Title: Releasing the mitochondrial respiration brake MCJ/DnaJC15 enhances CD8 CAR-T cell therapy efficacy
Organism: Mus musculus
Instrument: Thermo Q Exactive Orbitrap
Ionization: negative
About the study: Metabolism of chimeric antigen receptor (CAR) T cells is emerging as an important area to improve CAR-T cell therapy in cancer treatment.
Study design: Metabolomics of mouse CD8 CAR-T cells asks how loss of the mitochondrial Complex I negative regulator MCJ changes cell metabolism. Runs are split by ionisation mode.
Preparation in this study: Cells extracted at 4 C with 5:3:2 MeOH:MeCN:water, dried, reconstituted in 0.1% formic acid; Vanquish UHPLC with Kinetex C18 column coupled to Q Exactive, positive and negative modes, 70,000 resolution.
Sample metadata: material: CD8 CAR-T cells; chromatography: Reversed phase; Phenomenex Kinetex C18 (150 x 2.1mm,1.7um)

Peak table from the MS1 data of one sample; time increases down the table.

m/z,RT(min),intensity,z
131.071,1.11,9.1e4,-
228.064,1.11,6.9e4,-
178.051,1.12,1.5e5,-
194.947,1.12,3.0e5,-
98.025,1.14,1.8e5,-
88.988,1.14,1.2e5,-
127.076,1.14,8.4e4,-
78.919,1.15,2.9e5,-
180.034,1.15,9.6e4,-
251.060,1.15,9.3e4,-
68.014,1.15,1.9e5,-
178.973,1.16,9.0e4,-
126.965,1.16,3.9e5,-
83.050,1.17,4.6e5,1
121.030,1.17,1.2e5,-
199.007,1.17,1.7e5,1
379.097,1.19,1.3e5,1
126.965,1.19,4.0e5,-
163.953,1.19,1.2e5,-
78.959,1.20,5.1e5,-
126.965,1.21,3.9e5,-
75.009,1.21,2.1e5,-
112.986,1.22,4.0e5,-
96.960,1.23,1.6e5,-
173.082,1.24,3.4e5,-
177.968,1.24,2.7e5,-
162.982,1.25,6.1e4,-
194.906,1.26,1.3e5,-
194.947,1.27,1.4e5,-
126.965,1.28,4.0e5,-
172.098,1.28,2.8e5,1
74.025,1.28,1.6e5,-
191.020,1.28,8.6e4,-
162.893,1.28,6.9e4,-
83.025,1.28,5.2e5,-
80.917,1.28,3.1e5,-
68.014,1.28,2.3e5,-
71.014,1.28,2.3e5,-
98.025,1.28,2.0e5,1
147.045,1.28,1.0e5,1
178.051,1.28,9.6e4,-
232.059,1.28,9.2e4,1
109.041,1.28,9.2e4,-
72.009,1.28,6.0e4,-
75.009,1.29,2.3e5,-
141.017,1.30,3.5e5,-
235.974,1.31,4.0e5,-
78.919,1.31,2.6e5,-
115.051,1.31,1.1e5,-
426.022,1.31,8.8e4,-
78.919,1.32,2.7e5,-
181.992,1.32,5.9e4,-
83.025,1.33,4.7e5,-
112.986,1.33,3.8e5,-
68.014,1.33,2.0e5,-
111.009,1.33,1.4e5,-
171.066,1.33,1.4e5,1
121.030,1.34,1.8e5,-
131.071,1.35,7.0e4,-
71.014,1.36,2.2e5,1
112.986,1.37,4.0e5,-
164.957,1.38,1.8e5,-
177.968,1.38,2.3e5,-
78.919,1.39,2.7e5,-
127.001,1.40,4.6e5,-
78.959,1.40,3.0e5,-
127.001,1.41,4.3e5,-
86.025,1.41,9.7e4,-
71.014,1.44,2.1e5,-
177.968,1.44,2.3e5,-
112.986,1.46,3.7e5,-
80.917,1.46,2.8e5,-
71.014,1.48,2.2e5,-
68.014,1.49,1.6e5,-
78.959,1.51,2.4e5,-
177.968,1.51,2.3e5,-
194.906,1.53,1.1e5,-
177.968,1.54,2.1e5,-
126.965,1.55,3.8e5,-
127.001,1.56,4.9e5,-
112.986,1.56,3.9e5,-
83.025,1.56,4.1e5,-
235.974,1.57,3.5e5,-
505.989,1.58,8.6e4,-
307.112,1.59,4.5e5,1
78.919,1.59,2.9e5,-
127.001,1.59,5.3e5,-
84.991,1.60,1.4e5,-
192.067,1.62,5.3e5,-
74.025,1.62,1.6e5,-
68.014,1.63,1.8e5,-
89.024,1.65,2.2e5,-
74.025,1.65,1.8e5,-
177.968,1.66,2.0e5,-
112.986,1.69,4.4e5,-
146.966,1.71,1.1e5,-
83.025,1.72,4.6e5,-
784.150,1.72,1.2e5,-
213.077,1.72,1.6e5,1
134.047,1.73,2.4e5,1
379.097,1.73,7.7e4,-
182.046,1.73,7.0e4,-
260.096,1.73,3.8e5,-
177.968,1.73,2.2e5,-
296.066,1.73,9.8e4,-
306.094,1.73,8.6e4,-
320.110,1.73,6.4e4,-
204.124,1.74,3.1e5,-
245.103,1.74,2.7e5,1
127.040,1.74,4.6e5,-
355.073,1.74,4.1e5,-
188.972,1.74,2.3e5,-
106.041,1.74,1.2e5,-
83.050,1.74,8.1e4,-
427.219,1.74,6.1e4,-
229.108,1.74,4.7e5,1
351.102,1.74,3.5e5,-
157.051,1.74,1.4e5,-
267.088,1.74,8.2e4,-
199.061,1.74,7.3e4,-
137.024,1.74,6.9e4,-
195.030,1.74,5.8e4,-
111.009,1.75,4.9e5,-
171.066,1.75,3.1e5,-
526.165,1.75,2.5e5,-
787.853,1.75,2.1e5,2
229.135,1.75,2.1e5,1
237.077,1.75,1.4e5,-
271.070,1.75,1.4e5,-
254.101,1.75,1.0e5,-
315.109,1.75,8.8e4,-
297.098,1.75,5.8e4,-
217.003,1.75,2.4e5,1
196.025,1.75,2.2e5,-
179.035,1.75,1.9e5,-
213.023,1.75,1.1e5,-
285.098,1.75,9.0e4,-
345.119,1.75,6.1e4,-
172.098,1.75,6.0e4,-
175.098,1.76,2.2e5,-
277.129,1.76,1.4e5,-
461.167,1.76,1.2e5,-
174.956,1.76,1.1e5,-
192.017,1.76,1.0e5,-
341.124,1.76,7.3e4,-
273.128,1.76,3.2e5,-
513.155,1.76,9.5e4,-
188.101,1.76,6.6e4,-
145.087,1.77,3.9e5,-
361.150,1.77,3.8e5,1
219.124,1.77,3.1e5,-
143.071,1.77,1.9e5,-
188.952,1.77,1.8e5,-
213.964,1.77,1.7e5,-
508.122,1.77,1.6e5,-
190.949,1.77,1.4e5,-
199.025,1.77,1.3e5,-
283.082,1.77,1.3e5,-
323.022,1.77,7.2e4,-
360.239,1.77,2.7e5,-
217.054,1.77,2.6e5,-
215.012,1.77,1.9e5,3
200.020,1.77,1.5e5,-
171.048,1.77,1.1e5,-
371.059,1.78,6.1e5,1
182.010,1.78,4.7e5,-
217.108,1.78,4.7e5,1
475.182,1.78,3.0e5,-
187.007,1.78,2.0e5,-
267.091,1.78,1.6e5,-
206.033,1.78,1.3e5,-
357.141,1.78,1.2e5,-
227.038,1.78,1.1e5,-
281.059,1.78,1.0e5,-
180.046,1.78,9.7e4,-
325.129,1.78,9.1e4,-
421.036,1.78,7.8e4,-
415.161,1.78,7.3e4,-
311.067,1.78,6.2e4,-
178.067,1.78,4.1e5,2
433.017,1.78,1.1e5,-
74.007,1.78,1.0e5,-
258.171,1.78,1.0e5,-
461.203,1.78,8.2e4,-
211.043,1.78,6.0e4,-
199.098,1.78,5.0e5,1
185.075,1.78,4.0e5,-
401.079,1.78,3.0e5,-
197.155,1.78,2.4e5,-
296.045,1.78,1.8e5,-
453.064,1.78,1.4e5,-
143.108,1.78,1.3e5,-
137.036,1.78,1.1e5,-
307.119,1.78,1.1e5,-
256.155,1.78,1.1e5,-
371.157,1.78,1.1e5,-
309.102,1.78,1.1e5,-
235.065,1.78,7.3e4,-
367.140,1.78,7.2e4,-
418.069,1.78,6.8e4,-
483.170,1.79,2.3e5,-
489.198,1.79,2.0e5,-
220.049,1.79,1.4e5,-
249.032,1.79,1.2e5,-
369.155,1.79,1.1e5,-
227.057,1.79,1.1e5,-
385.173,1.79,1.1e5,-
83.050,1.79,8.3e4,-
209.095,1.79,7.5e4,-
271.166,1.79,7.4e4,-
265.108,1.79,7.1e4,-
335.135,1.79,5.9e4,-
200.129,1.79,3.1e5,-
445.208,1.79,2.5e5,-
447.224,1.79,2.0e5,1
295.123,1.79,1.9e5,-
263.114,1.79,1.8e5,-
125.097,1.79,1.8e5,-
197.082,1.79,1.7e5,-
84.991,1.79,1.7e5,-
231.087,1.79,1.5e5,-
155.108,1.79,1.3e5,-
199.090,1.79,1.2e5,-
357.239,1.79,8.3e4,-
263.150,1.79,7.5e4,-
389.182,1.80,5.3e5,1
201.077,1.80,5.1e5,-
331.176,1.80,4.0e5,1
234.064,1.80,3.5e5,2
236.096,1.80,3.5e5,-
503.213,1.80,3.4e5,1
193.090,1.80,2.0e5,-
573.176,1.80,1.8e5,-
135.045,1.80,1.8e5,-
218.986,1.80,1.6e5,-
242.070,1.80,1.5e5,-
236.078,1.80,1.3e5,-
247.082,1.80,1.1e5,-
211.061,1.80,1.0e5,-
443.192,1.80,9.9e4,-
337.166,1.80,8.0e4,-
457.208,1.80,7.1e4,-
160.106,1.80,7.0e4,-
127.076,1.80,6.4e4,-
231.124,1.80,5.7e5,-
483.152,1.80,2.4e5,-
247.072,1.80,2.2e5,-
464.302,1.80,2.0e5,-
298.130,1.80,1.8e5,-
177.092,1.80,1.3e5,-
353.160,1.80,1.1e5,-
195.139,1.80,8.2e4,-
341.161,1.81,3.7e5,1
129.129,1.81,3.5e5,-
519.149,1.81,2.6e5,-
203.129,1.81,1.3e5,-
217.010,1.81,1.2e5,-
177.056,1.81,1.2e5,-
235.170,1.81,9.5e4,-
217.072,1.81,9.0e4,-
207.066,1.81,7.7e4,-
473.203,1.81,7.3e4,-
376.125,1.81,7.2e4,-
210.041,1.81,6.8e4,-
197.020,1.81,4.6e5,-
461.167,1.81,2.0e5,-
312.973,1.81,1.9e5,-
214.108,1.81,1.3e5,-
181.123,1.81,9.7e4,-
323.090,1.81,7.4e4,-
533.261,1.81,7.4e4,-
887.557,1.81,6.5e4,-
235.137,1.82,4.7e5,-
269.140,1.82,3.9e5,-
127.113,1.82,3.8e5,-
273.127,1.82,2.8e5,-
268.983,1.82,1.9e5,-
517.229,1.82,1.7e5,-
103.040,1.82,1.4e5,-
329.191,1.82,1.2e5,-
511.183,1.82,1.1e5,-
209.085,1.82,1.1e5,-
515.287,1.82,1.1e5,-
294.065,1.82,9.4e4,-
383.207,1.82,9.3e4,-
307.122,1.82,9.0e4,-
98.949,1.82,8.5e4,-
408.151,1.82,8.0e4,-
316.185,1.82,7.9e4,-
485.239,1.82,7.9e4,-
272.158,1.82,7.8e4,-
429.250,1.82,7.8e4,-
327.109,1.82,7.6e4,-
321.192,1.82,7.4e4,-
477.234,1.82,6.9e4,-
275.150,1.82,5.1e5,1
205.087,1.82,3.8e5,-
255.124,1.82,3.7e5,-
343.176,1.82,3.0e5,-
325.165,1.82,2.6e5,-
441.198,1.82,1.7e5,-
411.188,1.82,1.6e5,-
353.032,1.82,1.5e5,-
339.003,1.82,1.5e5,-
300.044,1.82,1.5e5,-
101.061,1.82,1.5e5,-
443.229,1.82,1.4e5,-
230.148,1.82,1.4e5,-
231.160,1.82,1.3e5,-
183.139,1.82,1.2e5,-
261.171,1.82,1.2e5,-
351.145,1.82,1.2e5,-
459.187,1.82,1.2e5,-
314.169,1.82,1.2e5,-
269.085,1.82,1.2e5,-
369.192,1.82,1.1e5,-
380.051,1.82,1.0e5,-
191.071,1.82,1.0e5,-
283.139,1.82,9.9e4,-
225.150,1.82,9.8e4,-
239.068,1.82,9.2e4,-
475.219,1.82,9.1e4,-
252.073,1.82,8.8e4,-
136.892,1.82,8.1e4,-
242.075,1.82,7.5e4,-
161.064,1.82,7.4e4,-
217.145,1.82,7.4e4,-
531.281,1.82,5.9e4,-
167.108,1.83,5.0e5,-
279.128,1.83,3.6e5,-
262.096,1.83,2.1e5,-
114.934,1.83,1.3e5,-
254.080,1.83,1.1e5,-
165.128,1.83,9.1e4,-
491.181,1.83,7.9e4,-
175.080,1.83,3.6e5,-
157.069,1.83,1.8e5,-
407.229,1.83,1.3e5,-
276.058,1.83,9.8e4,-
329.161,1.83,6.1e5,1
362.970,1.83,3.7e5,-
345.050,1.83,3.5e5,-
531.245,1.83,3.1e5,1
101.024,1.83,2.3e5,-
181.087,1.83,2.2e5,-
325.148,1.83,1.7e5,-
489.236,1.83,1.7e5,-
503.250,1.83,1.4e5,-
380.156,1.83,1.2e5,-
447.187,1.83,1.0e5,-
365.137,1.83,9.7e4,-
471.224,1.83,9.4e4,-
165.056,1.84,4.9e5,-
319.176,1.84,3.2e5,-
168.103,1.84,3.1e5,-
293.139,1.84,3.0e5,-
291.124,1.84,3.0e5,-
318.980,1.84,3.0e5,-
377.182,1.84,2.7e5,-
451.183,1.84,2.0e5,-
303.109,1.84,1.9e5,-
413.203,1.84,1.6e5,-
93.001,1.84,1.5e5,-
363.060,1.84,1.5e5,-
301.041,1.84,1.4e5,-
261.098,1.84,1.3e5,-
332.143,1.84,1.2e5,-
501.234,1.84,1.1e5,-
266.971,1.84,1.0e5,-
457.244,1.84,8.7e4,-
392.156,1.84,8.7e4,-
427.234,1.84,8.6e4,-
147.959,1.84,8.4e4,-
309.173,1.84,7.4e4,-
319.140,1.84,6.2e5,1
277.051,1.84,6.1e5,-
89.024,1.84,3.2e5,-
267.073,1.84,2.8e5,-
269.103,1.84,1.9e5,-
313.148,1.84,1.9e5,-
209.082,1.84,1.8e5,-
160.936,1.84,1.7e5,-
159.066,1.84,1.3e5,-
389.145,1.84,1.1e5,-
125.061,1.84,1.0e5,-
283.111,1.84,9.8e4,-
256.236,1.84,8.6e4,-
261.113,1.84,8.0e4,-
357.192,1.85,3.5e5,-
387.202,1.85,3.5e5,-
447.134,1.85,2.8e5,-
281.122,1.85,2.1e5,-
183.066,1.85,2.0e5,-
359.135,1.85,1.9e5,-
311.114,1.85,1.5e5,-
243.087,1.85,1.5e5,-
318.128,1.85,1.4e5,-
351.185,1.85,1.0e5,-
475.255,1.85,9.3e4,-
355.213,1.85,9.2e4,-
